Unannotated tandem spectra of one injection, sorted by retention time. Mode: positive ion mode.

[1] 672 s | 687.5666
mz         Rel. Int.
=====================
687.5624   1.000
564.5037   0.544
586.4851   0.429
137.0704   0.399
115.0898   0.370
573.4875   0.342
118.9684   0.288
565.5065   0.256
587.4965   0.234
685.4140   0.234
591.5198   0.219
313.2721   0.200
118.0759   0.192
193.1714   0.170

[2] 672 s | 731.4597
mz         Rel. Int.
=====================
731.4682   1.000
194.9998   0.680
449.2053   0.552
729.5672   0.493
137.0681   0.329
435.1742   0.266
124.9363   0.251
142.9422   0.242
615.4947   0.209
590.5287   0.190
184.0730   0.182
688.9618   0.178
477.2281   0.173
367.1760   0.161

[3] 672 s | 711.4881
mz         Rel. Int.
=====================
611.4985   1.000
591.5319   0.630
589.5071   0.548
613.5038   0.452
709.5441   0.436
612.5058   0.425
590.5168   0.367
95.0869    0.295
120.9675   0.219
217.0515   0.188
411.3292   0.188
709.4764   0.175
177.1730   0.170
327.2461   0.168

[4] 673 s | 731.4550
mz         Rel. Int.
=====================
731.4576   1.000
195.0038   0.436
729.5856   0.368
449.2015   0.295
137.0650   0.262
477.2558   0.196
120.9658   0.161
124.9357   0.132
281.1006   0.127
592.5338   0.124
545.4097   0.122
149.1299   0.121
123.1167   0.115
633.5926   0.115

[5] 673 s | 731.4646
mz         Rel. Int.
=====================
731.4565   1.000
449.2010   0.675
195.0024   0.583
463.1917   0.197
125.0194   0.179
591.5317   0.178
145.0095   0.167
463.2409   0.163
435.1785   0.159
729.5987   0.154
183.0165   0.152
557.4688   0.148
564.2985   0.144
124.9358   0.141

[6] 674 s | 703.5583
mz         Rel. Int.
=====================
449.2110   1.000
137.0694   0.913
142.9491   0.366
437.2149   0.358
686.5504   0.324
701.5735   0.268
124.9356   0.220
563.5059   0.188
117.9701   0.164
589.4567   0.145
700.5395   0.126
685.5528   0.124
564.5382   0.116
121.1035   0.114

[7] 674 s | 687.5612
mz         Rel. Int.
=====================
687.5665   1.000
564.5074   0.875
137.0725   0.630
586.4929   0.284
585.4892   0.257
565.5181   0.226
671.5565   0.200
670.5483   0.185
684.4623   0.169
137.1089   0.156
140.0748   0.153
283.2583   0.153
685.4661   0.148
685.4308   0.141

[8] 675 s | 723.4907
mz         Rel. Int.
=====================
603.5212   1.000
625.5089   0.681
120.9631   0.500
627.5137   0.458
563.5122   0.266
626.5184   0.266
429.2617   0.259
720.4454   0.259
473.2575   0.234
265.2613   0.232
164.0004   0.227
578.5208   0.211
721.4196   0.206
121.0993   0.169

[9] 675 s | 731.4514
mz         Rel. Int.
=====================
195.0008   1.000
449.2009   0.652
591.5413   0.573
729.5634   0.548
589.5182   0.440
184.0720   0.315
124.9255   0.289
706.8578   0.266
353.2169   0.264
566.4976   0.251
728.4752   0.248
137.0669   0.240
167.9606   0.225
376.2539   0.205

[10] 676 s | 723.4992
mz         Rel. Int.
=====================
603.5316   1.000
625.5083   0.689
604.5340   0.559
164.0069   0.461
625.5474   0.453
723.4919   0.370
585.4815   0.294
626.5198   0.292
513.3076   0.276
120.9588   0.245
142.9491   0.223
121.1014   0.217
427.2220   0.195
721.4762   0.180

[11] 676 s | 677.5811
mz         Rel. Int.
=====================
115.0849   1.000
385.2964   0.422
137.0673   0.322
349.2701   0.307
675.5425   0.261
395.3248   0.259
403.3066   0.202
365.3007   0.193
377.3109   0.188
368.2751   0.183
674.5438   0.175
378.2970   0.172
367.3085   0.170
392.2836   0.153

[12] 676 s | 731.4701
mz         Rel. Int.
=====================
195.0044   1.000
137.0628   0.906
184.0748   0.811
449.1791   0.801
124.9401   0.786
449.2068   0.751
729.5579   0.662
591.5302   0.632
728.4817   0.533
210.9800   0.503
435.1828   0.463
466.2353   0.463
477.2346   0.458
592.1636   0.413

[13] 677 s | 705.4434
mz         Rel. Int.
=====================
705.4531   1.000
703.5605   0.684
449.2044   0.408
137.0645   0.305
437.2049   0.215
589.4836   0.196
589.5365   0.152
450.2007   0.149
115.0854   0.130
686.5258   0.122
611.4996   0.104
438.1889   0.098
239.2347   0.088
411.3151   0.079

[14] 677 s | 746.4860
mz         Rel. Int.
=====================
195.0028   1.000
184.0717   0.179
463.2125   0.170
449.2058   0.153
746.4968   0.107
551.5035   0.105
267.0996   0.069
176.9895   0.061
115.9636   0.054
603.5497   0.054
552.5025   0.053
413.3601   0.051
135.1168   0.050
744.4902   0.049

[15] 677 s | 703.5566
mz         Rel. Int.
=====================
703.5619   1.000
137.0672   0.626
449.2031   0.521
589.4762   0.447
437.2063   0.383
407.2819   0.175
429.3371   0.174
438.2082   0.165
311.2166   0.134
114.0522   0.117
95.0943    0.108
700.5905   0.108
701.5596   0.107
564.5188   0.106

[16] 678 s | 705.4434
mz         Rel. Int.
=====================
705.4509   1.000
449.2085   0.684
703.5677   0.537
137.0682   0.477
437.2066   0.267
563.5089   0.186
589.4897   0.175
393.3106   0.140
611.5114   0.129
438.2014   0.124
142.9462   0.114
133.0951   0.106
159.0755   0.097
138.0716   0.082

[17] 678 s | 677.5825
mz         Rel. Int.
=====================
115.0881   1.000
395.3321   0.517
385.3098   0.397
675.5587   0.385
377.3176   0.286
133.0937   0.280
674.5457   0.210
95.0822    0.205
403.3174   0.187
367.3100   0.184
137.0699   0.167
159.0735   0.166
141.0723   0.158
379.3359   0.153

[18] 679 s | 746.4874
mz         Rel. Int.
=====================
195.0028   1.000
746.4802   0.167
551.5061   0.141
176.9920   0.124
603.5302   0.100
744.5112   0.097
299.2595   0.093
449.2031   0.090
604.5594   0.088
137.1301   0.084
549.4850   0.079
184.0689   0.074
450.2017   0.073
463.2140   0.071

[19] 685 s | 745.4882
mz         Rel. Int.
=====================
195.0029   1.000
463.2199   0.112
449.2163   0.106
551.5040   0.096
603.5141   0.089
196.0443   0.084
164.0143   0.082
604.5381   0.082
142.9499   0.079
572.4709   0.079
603.5699   0.078
117.9609   0.073
549.4954   0.072
450.2172   0.067

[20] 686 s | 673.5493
mz         Rel. Int.
=====================
673.5562   1.000
560.4688   0.250
137.0670   0.224
138.0753   0.169
307.1590   0.159
367.2994   0.141
291.2086   0.128
365.1020   0.128
152.1580   0.119
656.5061   0.119
117.9601   0.112
413.1613   0.111
559.4516   0.108
386.2674   0.107

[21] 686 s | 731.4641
mz         Rel. Int.
=====================
731.4619   1.000
195.0025   0.452
137.0708   0.256
435.1870   0.253
729.5723   0.214
589.5278   0.201
615.4991   0.189
239.2315   0.159
449.2263   0.153
590.5308   0.147
633.4911   0.147
565.5181   0.131
294.2663   0.130
591.5310   0.127

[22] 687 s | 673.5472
mz         Rel. Int.
=====================
673.5508   1.000
137.0672   0.471
391.2939   0.172
377.3097   0.171
387.3326   0.171
559.4655   0.157
307.2804   0.138
116.0767   0.130
670.5778   0.130
115.1047   0.123
671.4492   0.121
376.2899   0.116
670.6166   0.116
669.5832   0.114

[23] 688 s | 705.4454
mz         Rel. Int.
=====================
705.4489   1.000
703.5601   0.721
137.0663   0.492
449.2001   0.490
437.2038   0.281
589.5058   0.239
450.2053   0.135
563.5035   0.131
124.9364   0.098
429.3326   0.090
449.1374   0.085
135.1144   0.079
375.2903   0.079
611.4815   0.075

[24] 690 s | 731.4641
mz         Rel. Int.
=====================
731.4564   1.000
449.2047   0.509
194.9999   0.502
435.2013   0.347
184.0682   0.339
729.5826   0.285
134.0309   0.221
135.1102   0.219
728.4594   0.195
137.0691   0.184
196.0049   0.179
214.1317   0.172
124.9396   0.164
109.0987   0.151

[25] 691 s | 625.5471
mz         Rel. Int.
=====================
622.0289   1.000
623.0280   0.602
115.0841   0.531
393.9735   0.260
369.3118   0.211
331.9675   0.205
540.0018   0.197
624.0452   0.154
542.0068   0.153
558.0200   0.153
623.2623   0.150
115.9609   0.135
478.0123   0.133
118.0797   0.128

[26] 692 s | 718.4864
mz         Rel. Int.
=====================
195.0041   1.000
577.5225   0.269
523.4545   0.147
524.4791   0.124
463.2375   0.118
463.2129   0.090
137.1299   0.068
124.9260   0.064
476.2505   0.062
545.4457   0.061
718.4937   0.060
716.5152   0.059
225.2395   0.054
239.2342   0.049

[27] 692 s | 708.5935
mz         Rel. Int.
=====================
705.4303   1.000
437.2079   0.721
706.4379   0.610
449.2106   0.569
115.0845   0.478
411.3171   0.384
149.1308   0.322
590.5151   0.288
413.2779   0.267
705.5586   0.243
159.0764   0.233
142.9453   0.224
611.4992   0.217
430.3422   0.214

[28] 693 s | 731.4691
mz         Rel. Int.
=====================
195.0006   1.000
449.2072   0.591
590.5252   0.394
589.5031   0.364
137.0705   0.295
463.2189   0.262
729.5655   0.220
538.4847   0.213
729.6076   0.209
164.0111   0.205
727.9703   0.203
449.1599   0.201
712.5974   0.183
158.9582   0.175

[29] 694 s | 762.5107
mz         Rel. Int.
=====================
762.5063   1.000
184.0685   0.301
301.1980   0.197
603.5261   0.195
759.5166   0.178
265.2448   0.177
723.4906   0.171
625.5253   0.169
195.0042   0.162
101.0769   0.158
299.2460   0.157
198.9732   0.151
618.5356   0.151
696.5559   0.146

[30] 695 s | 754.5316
mz         Rel. Int.
=====================
195.0048   1.000
164.0085   0.878
751.5945   0.393
589.5168   0.307
591.5406   0.238
612.5104   0.224
752.5270   0.218
120.9662   0.188
684.5322   0.180
445.2240   0.153
614.5579   0.152
710.4759   0.144
563.5098   0.140
611.5127   0.140

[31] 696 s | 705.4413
mz         Rel. Int.
=====================
705.4409   1.000
703.5543   0.835
449.2051   0.620
137.0673   0.515
589.4736   0.231
411.3237   0.212
115.0858   0.136
437.1983   0.134
563.5088   0.132
611.5167   0.125
438.2049   0.111
450.2021   0.100
376.2932   0.095
590.4890   0.094

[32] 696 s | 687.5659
mz         Rel. Int.
=====================
687.5588   1.000
564.5062   0.499
137.0673   0.390
586.4817   0.316
573.4751   0.245
565.5108   0.167
669.5607   0.145
112.0868   0.144
685.4435   0.133
671.5500   0.129
667.0918   0.126
148.0905   0.124
559.3224   0.118
265.2468   0.104

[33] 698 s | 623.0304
mz         Rel. Int.
=====================
623.0353   1.000
539.9976   0.911
351.2941   0.494
477.9801   0.440
352.2799   0.379
558.0130   0.376
115.0863   0.353
351.9630   0.223
170.0585   0.167
475.9942   0.157
274.9270   0.154
133.0892   0.151
125.9806   0.149
212.9504   0.141

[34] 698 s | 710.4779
mz         Rel. Int.
=====================
589.5190   1.000
611.5027   0.793
591.5216   0.253
429.3340   0.251
115.0876   0.237
612.5078   0.237
707.4436   0.233
413.2684   0.224
707.5927   0.207
376.3001   0.176
613.5089   0.170
111.1143   0.154
141.0650   0.154
411.3396   0.153

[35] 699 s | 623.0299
mz         Rel. Int.
=====================
623.0351   1.000
539.9993   0.797
477.9885   0.441
475.9934   0.347
331.9681   0.328
351.2937   0.245
351.9830   0.239
115.0857   0.208
333.2914   0.196
352.2876   0.196
393.9696   0.182
115.1005   0.163
541.0253   0.163
602.0060   0.157

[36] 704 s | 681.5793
mz         Rel. Int.
=====================
115.0849   1.000
681.5782   0.522
385.3076   0.491
403.3139   0.430
563.5053   0.305
349.2820   0.175
585.4836   0.154
368.2792   0.151
367.2976   0.144
386.3028   0.140
120.9634   0.137
564.5075   0.125
350.2637   0.117
159.0784   0.114

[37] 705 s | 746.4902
mz         Rel. Int.
=====================
195.0006   1.000
746.4923   0.175
603.5242   0.129
449.1976   0.108
552.5078   0.098
549.4829   0.091
142.9433   0.088
463.2166   0.086
550.4963   0.085
573.4924   0.077
247.2361   0.077
124.9437   0.073
184.0760   0.069
743.4812   0.068

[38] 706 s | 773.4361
mz         Rel. Int.
=====================
727.4340   1.000
728.4332   0.314
729.4344   0.308
195.0029   0.253
185.9922   0.229
437.2053   0.222
771.5190   0.174
449.2157   0.147
167.0216   0.145
704.9644   0.144
741.5355   0.135
771.7220   0.130
439.3593   0.119
216.1003   0.105

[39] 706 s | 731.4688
mz         Rel. Int.
=====================
195.0059   1.000
729.5856   0.765
124.9384   0.508
590.5182   0.488
463.2057   0.460
477.2327   0.446
591.5174   0.334
217.1264   0.291
115.9629   0.288
279.2675   0.268
438.2087   0.260
449.2000   0.260
137.0764   0.251
727.9937   0.246

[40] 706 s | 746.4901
mz         Rel. Int.
=====================
195.0018   1.000
449.1962   0.181
265.2521   0.157
463.2235   0.157
603.5303   0.140
184.0710   0.134
492.2402   0.089
573.4909   0.076
457.3374   0.073
725.1759   0.066
551.4958   0.066
261.2512   0.064
95.0838    0.063
322.9893   0.063

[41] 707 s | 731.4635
mz         Rel. Int.
=====================
731.4672   1.000
195.0022   0.566
537.4880   0.428
142.9500   0.288
729.5781   0.284
591.5306   0.251
589.5288   0.248
362.9720   0.240
516.0207   0.185
438.2031   0.181
449.2028   0.175
184.0729   0.164
343.2238   0.160
199.1476   0.151

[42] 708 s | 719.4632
mz         Rel. Int.
=====================
195.0044   1.000
719.4629   0.211
523.4700   0.182
577.5114   0.140
463.2174   0.128
717.5656   0.096
197.0042   0.088
717.4750   0.088
603.5341   0.087
449.2091   0.083
142.9439   0.082
137.0689   0.072
578.5216   0.067
435.2627   0.066

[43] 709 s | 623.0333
mz         Rel. Int.
=====================
623.0384   1.000
540.0089   0.924
115.0869   0.534
352.2947   0.361
351.3000   0.287
475.9920   0.282
541.0083   0.282
540.0512   0.280
237.2241   0.279
292.9190   0.247
415.9724   0.245
538.0083   0.242
332.9250   0.208
478.9815   0.182

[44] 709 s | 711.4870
mz         Rel. Int.
=====================
709.5466   1.000
709.4766   0.448
120.9655   0.435
707.6001   0.383
590.5233   0.365
611.4936   0.330
589.5085   0.309
591.5349   0.301
398.4384   0.209
375.2885   0.187
611.5264   0.164
613.5044   0.161
614.5224   0.161
669.4406   0.161

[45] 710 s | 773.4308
mz         Rel. Int.
=====================
727.4195   1.000
728.4321   0.565
194.9977   0.400
709.5317   0.376
437.1980   0.294
449.1826   0.237
433.2263   0.233
471.1649   0.188
330.2332   0.186
121.0548   0.182
726.5468   0.169
193.0435   0.167
729.4209   0.159
769.4688   0.157

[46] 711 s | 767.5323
mz         Rel. Int.
=====================
198.9739   1.000
164.0072   0.456
195.0044   0.334
765.4717   0.194
605.5262   0.181
216.9857   0.175
625.5070   0.133
146.9800   0.120
313.2225   0.112
765.5107   0.109
355.2046   0.105
199.9829   0.104
565.4496   0.097
696.4948   0.096

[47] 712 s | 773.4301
mz         Rel. Int.
=====================
727.4248   1.000
728.4334   0.231
167.9939   0.171
437.2100   0.156
195.0030   0.155
176.1224   0.111
184.0667   0.111
121.9510   0.101
568.9652   0.101
199.0275   0.097
599.5099   0.097
727.3413   0.096
354.0560   0.090
279.2689   0.088

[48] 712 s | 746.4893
mz         Rel. Int.
=====================
195.0029   1.000
463.2224   0.180
549.5059   0.116
449.2005   0.100
184.0739   0.096
603.5288   0.093
604.5341   0.084
339.2896   0.081
124.9365   0.072
450.2008   0.070
299.2576   0.065
523.0052   0.064
743.6275   0.064
109.0984   0.063

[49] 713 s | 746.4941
mz         Rel. Int.
=====================
195.0025   1.000
551.5046   0.227
449.2013   0.169
549.4846   0.093
477.2465   0.087
523.2623   0.082
97.1062    0.080
552.5088   0.076
463.2226   0.074
492.2692   0.069
603.5330   0.068
413.3470   0.064
184.0736   0.057
176.9630   0.056

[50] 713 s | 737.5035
mz         Rel. Int.
=====================
198.9753   1.000
577.5181   0.497
164.0095   0.398
617.5472   0.312
735.4791   0.282
697.4721   0.268
734.4622   0.236
352.2870   0.234
120.9635   0.226
600.4957   0.193
253.2477   0.182
599.4805   0.164
445.2137   0.162
325.2696   0.159

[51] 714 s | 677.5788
mz         Rel. Int.
=====================
115.0851   1.000
385.3010   0.339
137.0670   0.311
378.2952   0.188
350.2681   0.177
674.5431   0.173
386.2901   0.164
263.2325   0.156
173.0907   0.156
367.2932   0.145
675.5610   0.145
368.2855   0.137
116.0682   0.122
377.3174   0.122

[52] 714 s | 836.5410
mz         Rel. Int.
=====================
274.0439   1.000
767.4604   0.130
121.1007   0.124
778.1708   0.122
177.0627   0.120
832.7962   0.112
765.4479   0.107
412.2810   0.104
693.4350   0.099
288.0609   0.098
275.0419   0.096
766.4669   0.094
445.2699   0.090
768.4754   0.090

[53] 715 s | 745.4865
mz         Rel. Int.
=====================
195.0024   1.000
745.4758   0.327
449.2080   0.119
551.4993   0.101
604.5323   0.081
549.4794   0.073
463.2216   0.072
603.5386   0.061
184.0739   0.056
327.2241   0.048
552.5428   0.048
464.2169   0.045
561.1768   0.044
572.8195   0.044

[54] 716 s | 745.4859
mz         Rel. Int.
=====================
195.0004   1.000
745.4763   0.476
449.1956   0.168
463.2180   0.150
603.5228   0.115
551.5031   0.114
450.2021   0.098
196.0044   0.095
142.9438   0.084
550.4891   0.081
604.5450   0.076
477.2364   0.075
741.5621   0.067
549.4736   0.062

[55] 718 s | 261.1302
mz         Rel. Int.
=====================
261.1281   1.000
174.8610   0.133
115.9610   0.115
148.1138   0.109
177.9957   0.093
259.1241   0.093
206.1250   0.087
218.1159   0.085
230.8579   0.058
202.2326   0.050

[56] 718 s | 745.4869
mz         Rel. Int.
=====================
195.0034   1.000
745.4848   0.381
184.0704   0.140
603.5375   0.113
604.5396   0.107
549.4962   0.100
463.2155   0.099
464.2096   0.076
120.9667   0.070
449.2034   0.066
164.0069   0.065
477.2247   0.064
743.4970   0.060
551.4822   0.059

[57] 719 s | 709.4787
mz         Rel. Int.
=====================
611.5020   1.000
589.5162   0.460
706.4542   0.416
707.5997   0.415
707.4492   0.269
375.3043   0.250
591.5362   0.248
613.5118   0.229
265.2564   0.226
116.0724   0.220
590.5086   0.215
159.0730   0.198
411.3249   0.190
709.4851   0.178

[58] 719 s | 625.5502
mz         Rel. Int.
=====================
622.0297   1.000
623.0318   0.562
369.3097   0.242
352.2808   0.199
624.0209   0.171
557.9934   0.153
116.0710   0.144
387.3133   0.140
539.9892   0.129
331.9556   0.121
540.0161   0.120
351.9619   0.112
95.0838    0.098
622.6420   0.093

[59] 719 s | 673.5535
mz         Rel. Int.
=====================
137.0671   1.000
673.5485   0.960
386.3171   0.236
127.1455   0.207
262.2922   0.203
391.3005   0.203
573.5103   0.193
121.0983   0.192
202.8446   0.192
308.1952   0.186
559.4937   0.186
577.5240   0.186
670.7624   0.182
573.4634   0.172

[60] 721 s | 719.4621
mz         Rel. Int.
=====================
195.0029   1.000
719.4628   0.261
577.5324   0.228
717.4423   0.222
625.5121   0.164
523.4726   0.162
578.5189   0.161
463.2252   0.127
437.2016   0.115
196.0012   0.089
717.5767   0.085
545.4430   0.079
604.5391   0.077
603.5201   0.071

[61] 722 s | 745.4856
mz         Rel. Int.
=====================
195.0013   1.000
603.5331   0.100
463.2179   0.097
184.0696   0.091
95.0872    0.087
449.2079   0.086
551.4997   0.075
550.4892   0.070
196.0039   0.066
604.5285   0.056
476.2437   0.055
109.0972   0.052
477.2198   0.049
464.2174   0.042

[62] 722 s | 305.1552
mz         Rel. Int.
=====================
305.1538   1.000
303.1456   0.123
303.2240   0.110
177.0503   0.073
202.9949   0.052

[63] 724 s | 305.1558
mz         Rel. Int.
=====================
305.1548   1.000
303.1390   0.090
240.9616   0.051
220.0210   0.040

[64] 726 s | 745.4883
mz         Rel. Int.
=====================
195.0023   1.000
603.5370   0.131
463.2239   0.101
551.5021   0.088
449.1982   0.079
743.4690   0.051
549.4962   0.033
477.2453   0.030
111.1188   0.030
604.5250   0.028
135.1125   0.025
164.0070   0.024
449.1490   0.024
328.2907   0.023

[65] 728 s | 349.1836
mz         Rel. Int.
=====================
349.1818   1.000
347.1630   0.149
119.0722   0.091
140.0557   0.066
191.1569   0.048
167.9512   0.032
195.9158   0.028

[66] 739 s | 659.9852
mz         Rel. Int.
=====================
563.4982   1.000
95.0848    0.325
564.5228   0.325
135.1126   0.291
155.0140   0.231
236.2168   0.195
319.3212   0.193
294.7978   0.174
461.3694   0.174
470.3128   0.155
121.0953   0.153
210.8847   0.153
329.0662   0.130
246.9999   0.129

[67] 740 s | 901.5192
mz         Rel. Int.
=====================
325.2662   1.000
326.2747   0.220
575.4945   0.132
350.0253   0.064
339.2838   0.056
116.0692   0.051
463.3171   0.049
527.9696   0.049
165.1620   0.047
240.1518   0.047
552.5217   0.046
167.9783   0.046
741.8134   0.046
258.1642   0.046

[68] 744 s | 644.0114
mz         Rel. Int.
=====================
644.0109   1.000
388.4423   0.155
286.8694   0.150
427.1698   0.146
138.0942   0.145
502.3250   0.127
116.0875   0.119
428.4833   0.114
287.9668   0.111
109.0996   0.108
486.9710   0.103
554.6653   0.102
214.9141   0.099
236.8724   0.096

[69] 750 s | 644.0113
mz         Rel. Int.
=====================
644.0032   1.000
202.9084   0.167
432.8404   0.114
288.9233   0.113
356.0727   0.113
230.7795   0.111
170.9281   0.107
255.7906   0.107
372.2267   0.107
542.3297   0.107
266.9173   0.106
385.3239   0.104
503.1261   0.104
534.5844   0.100

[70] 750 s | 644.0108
mz         Rel. Int.
=====================
644.0082   1.000
246.8581   0.121
189.9172   0.103
318.8001   0.096
459.6836   0.096
218.8929   0.090
228.8902   0.089
345.0011   0.086
500.7622   0.083
250.2211   0.079
165.1695   0.071
373.0927   0.071
346.7298   0.071
234.8863   0.068

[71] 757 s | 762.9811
mz         Rel. Int.
=====================
677.9611   1.000
721.9530   0.692
695.9692   0.458
622.0272   0.246
678.9631   0.204
722.9624   0.189
739.9592   0.189
675.9587   0.170
705.9701   0.157
602.0075   0.153
246.8620   0.148
696.9742   0.147
413.9788   0.135
540.0104   0.133

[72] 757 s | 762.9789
mz         Rel. Int.
=====================
677.9679   1.000
721.9515   0.701
695.9752   0.454
602.0204   0.441
719.9537   0.254
678.9655   0.236
622.0135   0.184
540.0181   0.180
693.9639   0.168
679.9622   0.153
477.9910   0.136
705.9858   0.132
739.9683   0.124
172.8654   0.118

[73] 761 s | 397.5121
mz         Rel. Int.
=====================
115.9578   1.000
113.9657   0.339
316.9849   0.314
133.9685   0.292
295.9774   0.259
308.9817   0.171
346.9899   0.161
298.9801   0.139
317.9807   0.138
278.8294   0.132
338.9802   0.126
347.9911   0.123
395.9676   0.119
335.8392   0.116

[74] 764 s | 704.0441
mz         Rel. Int.
=====================
644.0107   1.000
622.0234   0.234
602.0164   0.189
609.3279   0.158
495.9197   0.144
493.6951   0.132
444.2449   0.130
508.8477   0.130
214.9156   0.129
337.0965   0.129
651.0061   0.129
460.8089   0.120
439.9812   0.115
372.9614   0.112

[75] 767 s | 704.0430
mz         Rel. Int.
=====================
644.0155   1.000
622.0378   0.194
570.3545   0.156
202.0667   0.118
471.9283   0.118
474.7939   0.114
394.2108   0.104
601.9938   0.098
645.0229   0.098
473.1489   0.091
482.3901   0.091
659.9625   0.090
603.0156   0.089
584.9890   0.087

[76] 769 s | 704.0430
mz         Rel. Int.
=====================
644.0107   1.000
622.0206   0.173
602.0294   0.152
248.8967   0.144
644.1419   0.130
394.7736   0.123
288.9754   0.119
564.4713   0.103
450.7409   0.098
652.7493   0.098
350.2114   0.094
315.8583   0.092
581.9835   0.088
585.6740   0.085

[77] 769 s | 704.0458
mz         Rel. Int.
=====================
644.0118   1.000
602.0261   0.268
645.0424   0.240
540.0086   0.182
248.9098   0.139
188.9136   0.134
622.0253   0.131
686.9854   0.116
232.9469   0.110
577.6218   0.099
670.5757   0.089
694.9742   0.089
581.9881   0.088
190.9660   0.087

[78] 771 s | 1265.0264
mz         Rel. Int.
=====================
644.0079   1.000
622.0286   0.290
645.0262   0.164
617.9385   0.098
1178.7354  0.081
867.9955   0.071
732.6204   0.068
377.9377   0.065
913.2641   0.062
729.9390   0.056
721.9854   0.054
1233.6073  0.051
903.7775   0.048
469.1643   0.047

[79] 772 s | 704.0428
mz         Rel. Int.
=====================
644.0132   1.000
622.0284   0.195
685.9697   0.187
602.0248   0.181
643.9178   0.163
646.0311   0.131
447.8099   0.115
311.8943   0.114
360.9963   0.109
582.0069   0.102
422.7647   0.099
688.5681   0.096
397.7633   0.093
645.0312   0.093

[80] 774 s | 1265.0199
mz         Rel. Int.
=====================
644.0142   1.000
645.0034   0.135
622.0140   0.127
797.7184   0.086
589.3455   0.074
665.3221   0.067
423.8237   0.058
214.9095   0.048
571.0051   0.048
513.0557   0.048
498.7618   0.046
621.9689   0.044
606.8259   0.043
416.9868   0.043

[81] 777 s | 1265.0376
mz         Rel. Int.
=====================
644.0099   1.000
645.0131   0.362
622.0353   0.245
623.0328   0.146
248.9265   0.115
920.8140   0.100
969.6771   0.096
773.9269   0.087
606.6628   0.076
313.8860   0.075
226.9503   0.073
547.3945   0.069
566.6310   0.067
621.9907   0.067

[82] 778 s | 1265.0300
mz         Rel. Int.
=====================
644.0109   1.000
645.0216   0.174
646.0140   0.154
622.0352   0.097
445.1665   0.090
603.5638   0.090
667.6963   0.089
263.1635   0.086
624.0414   0.080
1110.1375  0.078
499.1909   0.068
140.0683   0.067
1082.1451  0.064
713.9495   0.062

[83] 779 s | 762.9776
mz         Rel. Int.
=====================
677.9760   1.000
721.9486   0.454
695.9677   0.408
602.0173   0.200
722.9474   0.141
678.9789   0.129
564.0228   0.125
739.9865   0.123
582.0318   0.111
675.9705   0.110
622.0499   0.104
603.0875   0.095
375.9615   0.091
511.6977   0.091

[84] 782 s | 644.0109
mz         Rel. Int.
=====================
644.0137   1.000
602.0204   0.327
603.0730   0.126
641.0132   0.124
563.9439   0.116
248.9792   0.112
602.9862   0.110
404.9844   0.107
345.3976   0.104
499.9907   0.099
622.0212   0.093
582.0269   0.086
455.1202   0.080
454.6716   0.078

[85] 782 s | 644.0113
mz         Rel. Int.
=====================
644.0114   1.000
602.0165   0.242
619.9600   0.144
518.0018   0.117
340.8068   0.116
542.0170   0.112
508.7731   0.109
444.9447   0.107
435.9782   0.105
158.9841   0.100
603.0683   0.096
639.9735   0.096
289.9146   0.093
283.9360   0.092

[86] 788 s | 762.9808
mz         Rel. Int.
=====================
677.9615   1.000
721.9584   0.683
695.9717   0.347
695.9991   0.337
603.0338   0.200
582.0199   0.179
739.9879   0.179
602.0264   0.150
678.9750   0.135
720.9598   0.130
655.9483   0.120
274.9314   0.119
540.0132   0.116
477.9890   0.111

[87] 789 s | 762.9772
mz         Rel. Int.
=====================
677.9540   1.000
721.9528   0.520
602.0203   0.359
678.9700   0.300
695.9999   0.280
722.9624   0.241
540.0127   0.182
706.0102   0.169
520.0093   0.167
477.9985   0.163
622.0363   0.157
475.9997   0.151
675.9868   0.138
416.8925   0.130

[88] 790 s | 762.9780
mz         Rel. Int.
=====================
677.9568   1.000
695.9821   0.385
739.9632   0.381
721.9504   0.377
602.0389   0.334
678.9614   0.291
622.0279   0.183
722.9643   0.151
706.0060   0.132
501.0498   0.121
540.0147   0.118
250.8995   0.114
678.0934   0.113
696.9868   0.102

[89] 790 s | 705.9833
mz         Rel. Int.
=====================
644.0099   1.000
705.9884   0.257
602.0258   0.193
622.0185   0.187
689.9925   0.159
639.9641   0.139
644.9796   0.104
236.8311   0.084
603.0405   0.084
540.0083   0.083
415.9926   0.079
500.8028   0.078
645.0283   0.077
289.8209   0.076

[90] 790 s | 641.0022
mz         Rel. Int.
=====================
603.0275   1.000
602.0296   0.764
640.9962   0.528
582.0218   0.365
279.8868   0.271
395.9357   0.247
562.0280   0.194
427.7541   0.191
602.9896   0.191
375.9161   0.184
538.0171   0.167
495.1523   0.163
635.7261   0.160
521.9965   0.153

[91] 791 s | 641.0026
mz         Rel. Int.
=====================
602.0192   1.000
603.0209   0.337
641.0065   0.328
414.9601   0.274
582.0179   0.218
601.7678   0.200
467.7639   0.169
517.9892   0.166
540.0446   0.148
478.9991   0.142
541.0529   0.139
606.2246   0.139
298.9703   0.137
506.9709   0.137

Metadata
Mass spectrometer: maXis
Run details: run type: blank; method: reverse phase C18, ESI positive, maXis Q-TOF
Study: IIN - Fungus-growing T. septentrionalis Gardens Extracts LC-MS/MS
